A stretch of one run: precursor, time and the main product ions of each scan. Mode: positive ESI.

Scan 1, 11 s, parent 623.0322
mzs <- c(245.938, 285.957, 287.953, 290.924, 331.952, 351.959, 371.974, 393.971, 413.975, 415.971, 416.970, 455.987, 456.989, 457.982, 475.994, 477.993, 478.979, 540.006, 541.004, 558.017, 559.006, 623.032)
intensities <- c(7, 5, 10, 5, 13, 7, 7, 18, 11, 18, 10, 12, 6, 6, 15, 32, 5, 100, 12, 34, 6, 96)

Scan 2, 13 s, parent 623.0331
mzs <- c(225.931, 228.005, 287.941, 331.955, 352.957, 373.975, 393.967, 395.963, 413.977, 415.984, 475.999, 477.992, 540.008, 542.010, 558.017, 623.028)
intensities <- c(8, 8, 7, 17, 7, 9, 16, 7, 11, 9, 31, 33, 100, 6, 26, 82)

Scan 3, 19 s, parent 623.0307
mzs <- c(125.992, 287.951, 331.955, 351.956, 369.957, 373.968, 393.962, 395.970, 413.976, 415.981, 455.979, 457.984, 475.995, 477.990, 478.987, 540.006, 541.007, 542.007, 558.019, 559.015, 602.018, 623.029)
intensities <- c(8, 7, 7, 7, 5, 9, 17, 8, 17, 9, 9, 8, 21, 20, 9, 100, 6, 5, 37, 6, 6, 79)

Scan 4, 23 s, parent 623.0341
mzs <- c(204.983, 274.938, 288.929, 292.930, 311.950, 321.165, 329.956, 333.947, 349.954, 393.973, 411.983, 413.973, 415.974, 416.941, 455.990, 457.989, 475.992, 477.986, 540.008, 540.999, 541.043, 558.019, 623.033)
intensities <- c(5, 5, 5, 6, 5, 6, 7, 10, 5, 21, 6, 16, 9, 5, 23, 7, 6, 30, 100, 9, 7, 26, 95)

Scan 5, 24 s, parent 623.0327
mzs <- c(248.924, 270.988, 287.950, 289.936, 290.927, 307.148, 331.952, 332.941, 337.105, 351.182, 351.954, 353.953, 373.962, 393.966, 395.964, 413.979, 414.937, 415.969, 455.990, 457.980, 475.995, 477.988, 478.979, 540.008, 540.999, 542.013, 558.017, 623.033)
intensities <- c(5, 4, 4, 6, 5, 4, 15, 6, 4, 5, 9, 6, 7, 19, 7, 10, 5, 13, 19, 9, 25, 24, 5, 100, 16, 5, 32, 75)

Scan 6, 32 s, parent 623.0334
mzs <- c(125.989, 269.940, 287.952, 289.940, 290.926, 309.942, 331.957, 332.953, 333.951, 351.961, 371.963, 393.969, 396.957, 413.974, 415.971, 455.988, 457.976, 475.995, 477.987, 540.006, 541.004, 558.016, 559.022, 623.031)
intensities <- c(5, 8, 4, 4, 9, 4, 9, 5, 6, 8, 5, 12, 5, 10, 9, 18, 6, 15, 35, 88, 6, 29, 5, 100)

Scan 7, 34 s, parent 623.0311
mzs <- c(246.922, 267.123, 274.940, 283.161, 287.948, 292.927, 329.961, 331.952, 333.948, 351.961, 369.185, 393.972, 413.983, 415.980, 455.990, 457.977, 476.000, 477.987, 494.020, 540.008, 541.018, 558.019, 559.030, 602.023, 623.032)
intensities <- c(4, 4, 4, 5, 12, 5, 7, 10, 4, 9, 4, 12, 11, 12, 17, 7, 13, 35, 6, 88, 5, 32, 5, 7, 100)

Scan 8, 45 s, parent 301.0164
mzs <- c(107.059, 108.069, 123.078, 127.075, 159.079, 160.085, 171.034, 185.083, 186.090, 187.092, 204.032, 206.028, 219.040, 221.059, 222.056, 223.056)
intensities <- c(11, 34, 9, 5, 8, 5, 6, 69, 100, 12, 23, 8, 14, 61, 10, 26)

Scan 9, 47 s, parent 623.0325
mzs <- c(269.935, 274.927, 289.947, 291.941, 349.968, 351.963, 371.981, 393.966, 394.964, 411.971, 413.975, 415.974, 455.984, 457.981, 475.998, 477.985, 478.987, 540.003, 541.004, 542.017, 558.017, 559.029, 623.032)
intensities <- c(4, 4, 7, 4, 6, 10, 3, 23, 4, 5, 9, 12, 18, 7, 13, 27, 3, 88, 9, 4, 25, 5, 100)

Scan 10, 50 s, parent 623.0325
mzs <- c(168.005, 212.914, 245.936, 287.950, 289.942, 291.936, 311.946, 331.954, 351.958, 353.963, 393.971, 395.970, 411.978, 413.970, 415.975, 455.992, 457.982, 475.988, 477.990, 540.005, 541.006, 558.016, 559.024, 623.032)
intensities <- c(4, 4, 6, 5, 5, 3, 3, 12, 9, 5, 12, 6, 5, 6, 8, 12, 8, 16, 22, 63, 8, 29, 5, 100)

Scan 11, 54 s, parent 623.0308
mzs <- c(125.990, 274.934, 290.005, 290.928, 291.937, 323.144, 331.951, 351.959, 353.957, 373.959, 393.969, 413.973, 415.970, 455.988, 457.983, 475.995, 477.991, 493.996, 540.007, 541.009, 558.016, 559.024, 560.019, 623.032)
intensities <- c(6, 4, 4, 4, 4, 4, 14, 8, 4, 4, 18, 12, 13, 21, 5, 9, 24, 4, 80, 9, 30, 5, 4, 100)

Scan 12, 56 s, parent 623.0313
mzs <- c(212.921, 229.925, 254.928, 269.939, 287.952, 309.952, 331.948, 351.959, 393.971, 394.976, 395.968, 413.977, 415.975, 455.991, 457.979, 475.999, 477.991, 478.986, 494.006, 540.004, 541.007, 558.018, 623.032)
intensities <- c(3, 4, 5, 6, 5, 4, 8, 10, 13, 4, 6, 9, 10, 15, 7, 10, 36, 4, 5, 83, 10, 29, 100)

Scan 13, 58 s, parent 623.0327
mzs <- c(212.916, 229.922, 254.926, 268.979, 289.944, 329.955, 331.953, 351.964, 353.954, 371.967, 393.221, 393.962, 413.974, 415.967, 416.958, 455.984, 475.995, 477.987, 540.004, 541.009, 558.013, 623.029)
intensities <- c(6, 6, 6, 6, 5, 5, 7, 7, 6, 6, 5, 5, 10, 15, 5, 21, 21, 27, 99, 17, 30, 100)

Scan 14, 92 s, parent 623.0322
mzs <- c(186.964, 247.932, 289.938, 291.940, 323.144, 331.955, 349.962, 351.953, 353.953, 373.983, 393.971, 411.975, 413.980, 415.971, 455.987, 457.988, 475.991, 476.998, 477.986, 478.989, 538.010, 540.006, 541.007, 558.014, 559.018, 623.031)
intensities <- c(6, 6, 9, 5, 4, 8, 6, 4, 5, 5, 17, 4, 13, 11, 23, 7, 22, 8, 27, 8, 4, 85, 10, 38, 5, 100)

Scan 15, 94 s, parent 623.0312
mzs <- c(245.938, 269.935, 289.942, 291.935, 292.941, 329.955, 331.951, 351.967, 393.973, 413.980, 414.960, 415.974, 416.962, 455.991, 475.993, 477.986, 478.981, 494.005, 539.930, 540.004, 541.015, 542.015, 558.015, 559.020, 623.031)
intensities <- c(5, 6, 5, 7, 4, 6, 9, 6, 23, 5, 5, 14, 5, 13, 13, 32, 10, 5, 4, 83, 7, 5, 27, 7, 100)

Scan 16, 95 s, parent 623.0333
mzs <- c(248.980, 249.972, 274.931, 289.941, 311.957, 331.958, 351.960, 353.955, 373.963, 393.972, 413.976, 415.971, 416.948, 455.987, 456.982, 475.992, 477.988, 478.991, 496.003, 540.005, 541.007, 558.018, 623.032)
intensities <- c(4, 4, 5, 5, 4, 8, 7, 6, 8, 12, 17, 8, 4, 11, 5, 26, 25, 5, 4, 72, 16, 23, 100)

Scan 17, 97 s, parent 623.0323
mzs <- c(248.913, 269.939, 289.941, 290.927, 331.951, 351.952, 353.959, 393.971, 394.968, 395.965, 413.976, 414.954, 415.984, 455.987, 457.983, 475.998, 477.991, 494.002, 538.001, 540.007, 541.009, 558.020, 559.019, 623.034)
intensities <- c(5, 6, 4, 6, 11, 9, 5, 17, 4, 6, 11, 6, 7, 18, 6, 24, 53, 4, 5, 92, 13, 25, 6, 100)

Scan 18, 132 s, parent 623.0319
mzs <- c(269.935, 289.949, 290.927, 311.957, 331.959, 351.960, 353.959, 373.965, 391.973, 393.971, 395.955, 413.973, 415.976, 455.994, 457.978, 475.994, 476.999, 477.989, 478.984, 540.004, 558.015, 623.032)
intensities <- c(6, 4, 6, 4, 12, 11, 5, 6, 5, 17, 4, 6, 12, 8, 6, 19, 4, 26, 6, 100, 32, 97)

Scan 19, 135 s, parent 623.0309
mzs <- c(246.924, 274.931, 288.930, 289.944, 291.940, 331.954, 333.952, 337.107, 349.967, 353.958, 393.970, 411.981, 413.975, 415.974, 416.977, 455.982, 457.980, 475.993, 477.991, 478.981, 540.005, 541.012, 542.011, 558.015, 559.013, 623.032)
intensities <- c(4, 4, 4, 5, 4, 4, 8, 7, 4, 4, 23, 5, 4, 9, 4, 11, 7, 19, 32, 6, 69, 7, 7, 24, 5, 100)

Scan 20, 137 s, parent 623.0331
mzs <- c(239.120, 246.989, 268.988, 287.956, 289.942, 290.925, 331.953, 353.956, 354.946, 373.967, 393.968, 395.964, 413.977, 415.975, 455.986, 457.982, 475.993, 477.990, 540.008, 541.008, 558.016, 623.033)
intensities <- c(4, 5, 6, 4, 6, 4, 5, 5, 4, 10, 9, 4, 6, 13, 25, 9, 30, 51, 100, 9, 36, 97)

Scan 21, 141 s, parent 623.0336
mzs <- c(204.974, 269.933, 289.945, 329.952, 331.952, 350.948, 351.949, 352.942, 373.961, 393.971, 413.978, 415.975, 455.990, 457.982, 475.999, 477.984, 479.001, 494.010, 540.007, 541.014, 558.015, 559.018, 623.030)
intensities <- c(9, 5, 5, 4, 8, 5, 6, 4, 6, 10, 10, 11, 11, 7, 25, 30, 5, 6, 89, 15, 43, 4, 100)

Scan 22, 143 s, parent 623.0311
mzs <- c(131.956, 204.977, 269.931, 289.945, 290.928, 309.948, 311.948, 331.950, 349.961, 351.951, 352.940, 371.966, 391.970, 393.974, 395.969, 411.976, 413.974, 415.979, 455.986, 457.980, 475.993, 477.987, 478.983, 540.008, 541.009, 558.013, 559.017, 623.037)
intensities <- c(3, 4, 4, 5, 4, 6, 4, 4, 4, 5, 8, 4, 5, 18, 6, 4, 17, 17, 13, 4, 14, 24, 6, 65, 17, 17, 6, 100)

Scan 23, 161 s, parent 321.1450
mzs <- c(84.081, 85.081, 97.103, 123.077, 123.114, 136.076, 146.061, 163.071, 165.054, 165.088, 174.054, 192.065, 193.065, 204.064, 247.008, 258.114, 259.062, 262.031, 263.033, 275.140, 277.050, 287.140, 304.152, 319.147)
intensities <- c(33, 3, 4, 5, 3, 3, 7, 9, 3, 4, 3, 100, 13, 4, 5, 4, 6, 8, 3, 32, 6, 3, 4, 3)

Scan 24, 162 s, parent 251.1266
mzs <- c(117.033, 121.028, 121.066, 125.021, 133.066, 134.034, 136.061, 145.029, 149.023, 149.059, 150.092, 151.039, 151.077, 161.060, 163.077, 165.053, 167.035, 177.055, 179.070, 189.055, 191.071, 192.041, 193.045, 193.083, 207.065, 208.069, 233.079, 235.064)
intensities <- c(19, 3, 4, 4, 8, 3, 6, 27, 4, 12, 4, 15, 5, 16, 5, 4, 12, 26, 6, 19, 8, 5, 7, 5, 100, 11, 10, 5)

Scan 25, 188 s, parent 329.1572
mzs <- c(97.063, 107.085, 123.079, 132.054, 137.056, 146.059, 148.060, 149.058, 163.076, 165.066, 166.070, 167.071, 183.065, 184.059, 197.080, 207.080, 217.048, 231.993, 232.996, 255.119, 259.991, 261.995, 263.069, 278.995, 280.008, 283.092)
intensities <- c(7, 5, 7, 5, 5, 6, 5, 4, 5, 100, 15, 4, 7, 4, 5, 4, 8, 6, 10, 5, 5, 31, 5, 43, 4, 5)

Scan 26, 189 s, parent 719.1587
mzs <- c(167.033, 189.016, 209.045, 209.078, 210.049, 371.074, 372.077, 373.077, 405.050, 423.061)
intensities <- c(1, 3, 10, 1, 2, 100, 19, 3, 1, 2)

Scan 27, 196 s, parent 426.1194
mzs <- c(120.081, 229.038, 233.069, 244.060, 261.064, 276.087, 277.090, 278.091, 312.051, 352.077, 426.120)
intensities <- c(2, 1, 2, 2, 2, 100, 13, 2, 4, 1, 39)

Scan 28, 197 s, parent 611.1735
mzs <- c(119.036, 136.061, 137.065, 151.039, 218.048, 220.083, 224.056, 234.039, 258.039, 267.077, 286.076, 294.062, 298.074, 316.083, 340.085, 341.160, 352.066, 356.075, 362.048, 380.058, 384.069, 415.090, 416.093, 444.092, 445.095, 461.142, 579.148, 611.170)
intensities <- c(2, 100, 5, 4, 4, 3, 3, 3, 3, 2, 2, 2, 3, 2, 3, 2, 4, 3, 6, 2, 2, 12, 4, 18, 3, 4, 4, 3)

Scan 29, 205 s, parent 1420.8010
mzs <- c(259.060, 260.064, 261.067, 517.114, 518.117)
intensities <- c(100, 16, 2, 10, 3)

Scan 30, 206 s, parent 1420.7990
mzs <- c(259.061, 260.066, 281.042, 395.170, 435.117, 435.164, 436.171, 437.170, 517.113, 651.107)
intensities <- c(100, 14, 4, 8, 3, 13, 3, 3, 8, 2)

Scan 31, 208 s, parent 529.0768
mzs <- c(371.054, 389.065, 399.050, 401.063, 417.061, 418.065, 419.073, 427.045, 428.049, 429.052, 430.033, 431.076, 441.060, 445.056, 446.059, 447.063, 459.071, 460.074, 463.066, 464.072, 469.057, 470.060, 472.044, 473.044, 487.067, 488.069, 489.075, 529.077)
intensities <- c(2, 2, 5, 2, 32, 9, 3, 58, 17, 3, 3, 3, 2, 100, 27, 5, 9, 3, 4, 1, 10, 3, 8, 2, 47, 13, 3, 10)

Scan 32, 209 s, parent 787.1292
mzs <- c(217.049, 259.060, 260.063, 344.059, 363.145, 395.172, 417.059, 427.045, 428.059, 435.164, 436.169, 445.056, 446.062, 447.066, 459.070, 460.086, 463.065, 469.055, 470.058, 472.043, 487.067, 488.070, 489.071, 505.075, 511.066, 529.077, 530.080, 531.084)
intensities <- c(5, 26, 3, 3, 2, 2, 3, 5, 2, 3, 2, 44, 12, 3, 7, 2, 5, 9, 2, 3, 97, 31, 8, 2, 2, 100, 29, 5)

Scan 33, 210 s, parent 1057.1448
mzs <- c(209.046, 322.126, 322.151, 367.175, 368.177, 369.181, 388.047, 390.194, 420.076, 445.055, 446.057, 469.061, 472.048, 487.065, 488.068, 489.068, 505.075, 511.064, 517.125, 529.078, 530.082, 531.083, 532.081, 551.051, 711.354, 712.351, 713.338, 714.345)
intensities <- c(3, 2, 3, 57, 14, 3, 4, 10, 2, 16, 5, 8, 2, 57, 16, 5, 2, 4, 3, 100, 23, 10, 3, 2, 5, 4, 5, 2)

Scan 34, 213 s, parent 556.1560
mzs <- c(347.066, 348.072, 349.079, 359.065, 361.081, 362.085, 375.060, 379.096, 391.090, 393.109, 394.111, 395.088, 402.109, 407.088, 408.088, 409.101, 419.092, 434.135, 435.138, 439.114, 440.118, 451.114, 492.139, 494.155, 495.158, 538.148, 541.112, 542.116)
intensities <- c(23, 7, 7, 10, 40, 9, 13, 7, 13, 54, 12, 9, 20, 43, 11, 12, 11, 100, 23, 48, 12, 15, 9, 74, 16, 12, 62, 15)

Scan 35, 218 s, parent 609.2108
mzs <- c(115.087, 147.059, 151.039, 184.097, 213.023, 226.054, 251.049, 252.032, 253.036, 273.077, 278.013, 297.089, 303.031, 323.069, 324.073, 329.117, 331.026, 358.075, 363.054, 376.085, 429.112, 447.123, 448.124, 479.149, 480.154, 559.178, 591.197, 592.207)
intensities <- c(7, 10, 19, 6, 6, 8, 7, 100, 11, 8, 10, 8, 7, 58, 11, 26, 13, 5, 7, 11, 7, 21, 6, 43, 11, 5, 26, 10)

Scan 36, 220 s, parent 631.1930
mzs <- c(97.065, 123.042, 137.059, 139.073, 167.030, 181.084, 195.099, 197.078, 203.080, 209.040, 209.082, 259.058, 265.111, 267.133, 281.135, 297.127, 327.135, 329.153, 341.157, 351.186, 371.073, 372.072, 455.131, 481.169, 487.060, 487.155, 547.092, 631.190)
intensities <- c(6, 10, 7, 6, 5, 15, 11, 8, 5, 7, 14, 5, 6, 7, 7, 9, 6, 9, 7, 5, 6, 5, 6, 14, 6, 6, 5, 100)

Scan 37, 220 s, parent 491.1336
mzs <- c(215.070, 281.082, 309.076, 310.083, 323.091, 324.099, 325.107, 333.076, 334.084, 335.087, 336.092, 337.072, 338.075, 351.087, 352.094, 353.097, 354.103, 403.120, 421.131, 427.120, 445.127, 446.134, 449.125, 463.139, 464.144, 473.125, 476.110, 491.135)
intensities <- c(2, 2, 4, 7, 3, 2, 3, 3, 48, 12, 2, 12, 3, 10, 100, 26, 4, 3, 3, 3, 19, 7, 2, 8, 2, 4, 4, 27)

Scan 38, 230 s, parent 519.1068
mzs <- c(123.041, 197.076, 219.065, 227.072, 255.064, 256.069, 270.089, 271.093, 298.016, 301.017, 302.018, 303.011, 315.032, 316.035, 317.010, 326.051, 342.044, 343.044, 384.053, 399.064, 427.056, 428.068, 445.070, 446.071, 447.065, 461.080, 501.155, 502.156)
intensities <- c(3, 2, 6, 9, 14, 5, 84, 24, 8, 100, 21, 8, 21, 4, 3, 2, 21, 5, 8, 7, 10, 2, 59, 11, 6, 2, 5, 4)

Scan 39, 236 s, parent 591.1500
mzs <- c(151.041, 166.086, 209.045, 219.029, 242.057, 269.045, 270.052, 271.060, 272.059, 273.075, 288.061, 311.089, 313.109, 321.077, 339.083, 363.086, 364.090, 381.096, 382.105, 391.082, 403.135, 409.093, 410.095, 427.109, 503.139, 531.133, 559.125, 576.370)
intensities <- c(9, 9, 84, 12, 10, 15, 42, 48, 9, 12, 11, 14, 7, 8, 7, 50, 12, 29, 8, 9, 10, 100, 22, 7, 7, 17, 20, 12)

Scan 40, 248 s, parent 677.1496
mzs <- c(151.037, 189.054, 209.045, 210.049, 217.050, 219.028, 267.031, 285.040, 285.076, 286.046, 313.034, 314.040, 331.047, 339.085, 351.085, 407.077, 408.076, 417.061, 435.073, 436.072, 449.087, 450.096, 463.066, 464.070, 467.098, 477.083, 495.092, 599.114)
intensities <- c(2, 9, 100, 11, 3, 5, 2, 10, 2, 2, 19, 2, 3, 1, 2, 5, 2, 7, 21, 5, 8, 2, 16, 4, 3, 4, 3, 3)

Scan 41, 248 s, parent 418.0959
mzs <- c(86.060, 147.045, 169.084, 270.021, 298.018, 299.007, 299.037, 300.011, 300.043, 301.015, 302.021, 306.121, 315.033, 326.049, 327.048, 328.046, 344.059, 345.061, 346.057)
intensities <- c(11, 1, 1, 2, 12, 1, 6, 1, 2, 22, 3, 3, 1, 67, 13, 2, 100, 21, 7)

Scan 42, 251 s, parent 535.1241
mzs <- c(275.054, 347.090, 348.095, 371.091, 375.084, 377.102, 389.102, 391.079, 399.087, 400.089, 405.098, 415.083, 417.098, 418.102, 425.065, 433.094, 435.108, 436.109, 443.076, 444.080, 461.088, 462.092, 463.092, 473.086, 475.105, 476.108, 503.100, 517.113)
intensities <- c(5, 11, 3, 4, 6, 4, 5, 4, 34, 9, 3, 5, 43, 16, 6, 5, 31, 9, 41, 12, 100, 27, 3, 4, 19, 7, 10, 5)

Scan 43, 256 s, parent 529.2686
mzs <- c(121.061, 123.042, 130.065, 165.089, 181.090, 185.070, 191.064, 200.109, 209.046, 209.079, 223.093, 237.107, 249.109, 259.067, 267.118, 283.116, 419.157, 431.121, 432.139, 447.154, 448.159, 471.156, 489.166, 490.170, 491.169, 509.094, 527.099, 529.272)
intensities <- c(3, 6, 9, 3, 2, 5, 3, 4, 2, 4, 2, 3, 2, 3, 2, 4, 6, 3, 2, 34, 8, 3, 100, 16, 5, 3, 4, 2)

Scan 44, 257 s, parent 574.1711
mzs <- c(107.049, 123.041, 137.060, 181.084, 192.066, 193.072, 204.066, 206.083, 217.050, 218.054, 218.080, 230.082, 267.101, 295.061, 295.100, 297.040, 297.076, 323.055, 323.092, 324.061, 324.095, 351.087, 352.089, 365.103, 514.153, 542.145, 543.148, 544.150)
intensities <- c(5, 2, 3, 2, 28, 4, 6, 3, 25, 4, 5, 3, 2, 2, 3, 2, 4, 17, 35, 3, 6, 26, 7, 5, 9, 100, 34, 6)

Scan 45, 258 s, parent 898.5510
mzs <- c(123.041, 123.082, 169.089, 197.079, 211.094, 267.121, 355.234, 369.189, 412.250, 426.271, 427.265, 443.242, 482.303, 497.309, 507.240, 511.326, 512.327, 549.272, 551.253, 552.255, 553.261, 555.135, 555.247, 555.291, 581.365, 582.377, 667.432, 765.491)
intensities <- c(8, 12, 7, 9, 10, 7, 7, 16, 13, 20, 8, 16, 8, 23, 7, 29, 18, 7, 100, 49, 17, 7, 8, 11, 12, 10, 9, 8)

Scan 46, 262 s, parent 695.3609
mzs <- c(109.053, 124.075, 138.054, 152.071, 153.078, 154.081, 165.058, 195.097, 209.043, 273.073, 274.105, 279.199, 335.080, 349.161, 351.173, 366.095, 369.189, 370.189, 371.202, 377.086, 408.108, 445.054, 498.047, 540.053, 633.113, 651.125, 652.129, 693.138)
intensities <- c(8, 22, 18, 77, 74, 11, 12, 6, 6, 8, 11, 7, 12, 11, 8, 6, 100, 11, 7, 7, 8, 11, 7, 13, 10, 17, 8, 24)

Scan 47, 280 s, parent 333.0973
mzs <- c(97.066, 123.080, 151.037, 166.026, 181.046, 200.053, 201.057, 209.044, 210.048, 215.073, 219.026, 228.041, 229.046, 236.114, 243.063, 244.073, 255.065, 256.071, 257.043, 258.046, 271.056, 272.069, 273.070, 273.119, 284.031, 287.093, 299.057, 300.061)
intensities <- c(5, 9, 5, 5, 4, 5, 5, 42, 9, 4, 7, 10, 19, 4, 10, 17, 4, 12, 31, 6, 6, 100, 18, 4, 20, 24, 37, 10)

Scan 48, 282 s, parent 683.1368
mzs <- c(123.040, 137.058, 165.051, 181.087, 197.077, 209.080, 223.094, 237.113, 251.123, 272.068, 273.068, 287.092, 288.097, 289.095, 294.050, 299.054, 300.055, 325.069, 326.073, 331.082, 332.085, 338.276, 351.158, 353.061, 353.161, 354.070, 367.172, 441.209)
intensities <- c(6, 5, 3, 3, 4, 4, 4, 3, 4, 4, 3, 10, 9, 5, 15, 16, 9, 100, 18, 4, 6, 5, 3, 24, 4, 5, 3, 3)

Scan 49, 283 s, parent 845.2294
mzs <- c(124.075, 138.054, 152.070, 153.078, 154.082, 270.039, 423.119, 424.123, 425.124)
intensities <- c(4, 2, 30, 46, 6, 5, 100, 27, 5)

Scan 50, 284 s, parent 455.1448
mzs <- c(92.048, 93.055, 109.050, 110.058, 121.073, 122.060, 123.041, 123.079, 124.076, 137.094, 138.055, 139.059, 140.071, 152.070, 153.078, 154.083, 155.086, 179.107, 181.084, 186.018, 204.028, 207.099, 228.029, 246.036, 350.091, 351.095, 364.106, 381.109)
intensities <- c(2, 2, 2, 2, 1, 1, 1, 2, 7, 1, 27, 5, 2, 10, 100, 13, 2, 1, 1, 5, 2, 1, 10, 1, 2, 1, 4, 3)

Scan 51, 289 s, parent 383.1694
mzs <- c(81.073, 107.084, 113.061, 121.061, 123.041, 123.081, 133.065, 138.056, 139.077, 153.077, 161.130, 164.032, 177.077, 179.102, 181.085, 181.116, 218.081, 237.108, 240.103, 255.127, 268.098, 270.150, 282.110, 283.120, 297.132, 298.145, 299.147, 338.135)
intensities <- c(3, 4, 3, 4, 4, 5, 6, 5, 6, 15, 3, 4, 4, 4, 3, 4, 10, 4, 4, 4, 5, 9, 9, 21, 3, 100, 23, 6)

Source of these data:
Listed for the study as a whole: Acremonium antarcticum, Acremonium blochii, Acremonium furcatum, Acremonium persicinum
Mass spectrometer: impact HD
Preparation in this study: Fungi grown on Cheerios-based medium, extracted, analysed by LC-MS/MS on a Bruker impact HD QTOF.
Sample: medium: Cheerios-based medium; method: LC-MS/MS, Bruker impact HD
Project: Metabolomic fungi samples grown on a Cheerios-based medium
